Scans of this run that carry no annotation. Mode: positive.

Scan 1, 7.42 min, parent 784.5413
S, over 40%: [122.0984]
M, 10 to 40%: [123.0943,124.0858,495.2514]
W, up to 10%: [607.3734,439.2020,551.3495,782.4631,664.4531]

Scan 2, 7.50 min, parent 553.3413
S, over 40%: [550.6269,497.2805,498.2838]
M, 10 to 40%: [551.6348,441.2109,260.1612]
W, up to 10%: [520.3589,499.2662,302.1641,380.1890,439.5094,465.3070,85.0961,233.1684,298.3456,532.6296,270.1838,286.1714,369.2080,288.2022,300.1509,357.1703]

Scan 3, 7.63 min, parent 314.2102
S, over 40%: [175.0594,188.0707,202.0885,147.0739,186.0526,231.1080,104.0514,132.0422,312.1937]
M, 10 to 40%: [177.0739,184.0714,226.1350,297.1966,159.0621,146.0560,174.0504,185.0672,272.1776]

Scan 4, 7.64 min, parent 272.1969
S, over 40%: [272.1978,184.0724,159.0671,270.1824]
M, 10 to 40%: [172.0764,185.0844,144.0670,168.0733,142.0543,196.0739]
W, up to 10%: [133.0475,227.1521,160.0741,186.0844,269.1666,146.0553,198.0872,173.0736,147.0661,169.0829,174.0504,190.0780]

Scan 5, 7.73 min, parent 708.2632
S, over 40%: [667.2396,669.2328]
M, 10 to 40%: [668.2418,651.2074]
W, up to 10%: [670.2332,299.0273,653.2045,317.0377,685.2391,383.0858,433.1224,315.0531,652.2033]

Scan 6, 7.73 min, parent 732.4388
S, over 40%: [732.4385,526.2712]
M, 10 to 40%: [527.2743,258.1462]
W, up to 10%: [676.3783,452.1967,470.2070,426.1809,240.1452,528.2747,677.3619,338.1100,172.0705,620.3097,459.2574,403.2043,241.1440,370.1178,508.2521,659.3687,488.2018,259.1493]

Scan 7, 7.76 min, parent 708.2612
S, over 40%: [667.2362,669.2270]
M, 10 to 40%: [668.2356,651.2083,670.2247]
W, up to 10%: [433.1169,383.0767,317.0327,401.0807,652.2106,435.1205,654.1875,417.1211,613.1632,399.1034,685.2371,315.0542,370.0666,461.0501]

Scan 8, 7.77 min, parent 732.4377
S, over 40%: [732.4391,526.2662]
M, 10 to 40%: [258.1438,527.2717,644.3630,216.1345,729.5162]
W, up to 10%: [191.9826,339.1303,677.3914,201.1057,272.2628,470.2044,162.0479,223.1084,450.3063,191.1445,452.1884,676.3737,730.4537,161.0190,161.1323]

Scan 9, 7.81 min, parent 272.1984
S, over 40%: [272.1972,270.1872,159.0687,184.0750]
M, 10 to 40%: [172.0738,186.0837,175.0648,173.0775,168.0827,158.1842,265.7285,174.0853,185.0827,176.0638,219.7695]
W, up to 10%: [132.0870,200.0942,242.1097,183.0795,161.0711,160.0712]

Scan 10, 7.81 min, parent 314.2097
S, over 40%: [314.2054]
M, 10 to 40%: [175.0646,188.0656,216.0997,176.0672,312.2027]
W, up to 10%: [192.0705,147.0671,159.0673,148.0582,201.1053,90.9740,177.0666,199.0856,183.0622,244.1571,172.0811,174.0516,186.0566,232.9932,296.2104,160.0737]

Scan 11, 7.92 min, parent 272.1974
S, over 40%: [272.2009]
M, 10 to 40%: [172.0753,159.0666,270.1856,184.0766,188.0736,185.0825,186.0905]
W, up to 10%: [178.0641,177.0425,200.0957,187.0958,167.9931,174.0529,189.0802,173.0831,175.0660,132.0880,228.0978]

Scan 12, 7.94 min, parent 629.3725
S, over 40%: [629.3741]
M, 10 to 40%: [611.2905,226.9625]
W, up to 10%: [371.1594,625.6042,261.1671,272.1477,627.4709,301.1025]

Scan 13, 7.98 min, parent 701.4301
S, over 40%: [701.4262]
W, up to 10%: [226.9487,288.2247,315.9812,304.1294,409.1327,158.9633]

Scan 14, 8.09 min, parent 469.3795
S, over 40%: [368.3493,311.2914,312.3002]
M, 10 to 40%: [369.3636,328.3282,287.1799,84.0707,467.3740,241.2191,394.3774]
W, up to 10%: [184.1687,288.1786,413.3990,466.4630]

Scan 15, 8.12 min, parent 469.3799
S, over 40%: [368.3497]
M, 10 to 40%: [311.2907,102.0920,369.3517,328.3198,288.1778,421.3951,312.3102]
W, up to 10%: [268.2609,287.1715,123.1107,313.3023,467.2916,197.9820,213.1966]

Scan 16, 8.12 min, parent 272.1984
S, over 40%: [272.1993,159.0702]
M, 10 to 40%: [172.0730,184.0747,175.0637,270.1879,185.0803,174.0567,168.0813]
W, up to 10%: [186.0820,160.0746,227.1261,173.1036,177.0422,176.0682,130.0591,158.0568,258.1375,242.1110,200.1000,147.0653]

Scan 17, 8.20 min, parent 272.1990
S, over 40%: [272.1989,159.0654]
M, 10 to 40%: [184.0754,270.1842,172.0753,175.0591]
W, up to 10%: [186.0789,104.0455,120.0457,173.0773,186.9722,174.0934,187.0676,213.1114]

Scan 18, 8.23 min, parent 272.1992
S, over 40%: [272.2004,159.0662,270.1813]
M, 10 to 40%: [172.0731,186.0634,184.0769,185.0848,174.0772,188.0726,160.0741]
W, up to 10%: [168.0831,198.0890,146.0720,181.1617,183.0712,173.0863,147.0637]

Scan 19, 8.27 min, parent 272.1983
S, over 40%: [272.1984,270.1883]
M, 10 to 40%: [159.0645,184.0766,185.0804,186.0906,175.0657,174.0775,173.0848,138.1253,92.0474]
W, up to 10%: [200.0769,216.1098,156.0914,172.0733,160.0687]

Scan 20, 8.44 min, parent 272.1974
S, over 40%: [184.0759,159.0683,270.1865,186.0918,185.0814]
M, 10 to 40%: [172.0702,175.0653,212.1183,199.1048,170.0562,144.0764,173.0820,147.0603,176.0767,228.1071,192.0674,160.0997]

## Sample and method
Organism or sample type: Pseudomonas aeruginosa
MS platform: microTOF LC
Study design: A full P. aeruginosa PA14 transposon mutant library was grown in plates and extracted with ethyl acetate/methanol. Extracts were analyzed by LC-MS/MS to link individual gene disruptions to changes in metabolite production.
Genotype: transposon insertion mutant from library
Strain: PA14
Extract: ethyl acetate/methanol
Data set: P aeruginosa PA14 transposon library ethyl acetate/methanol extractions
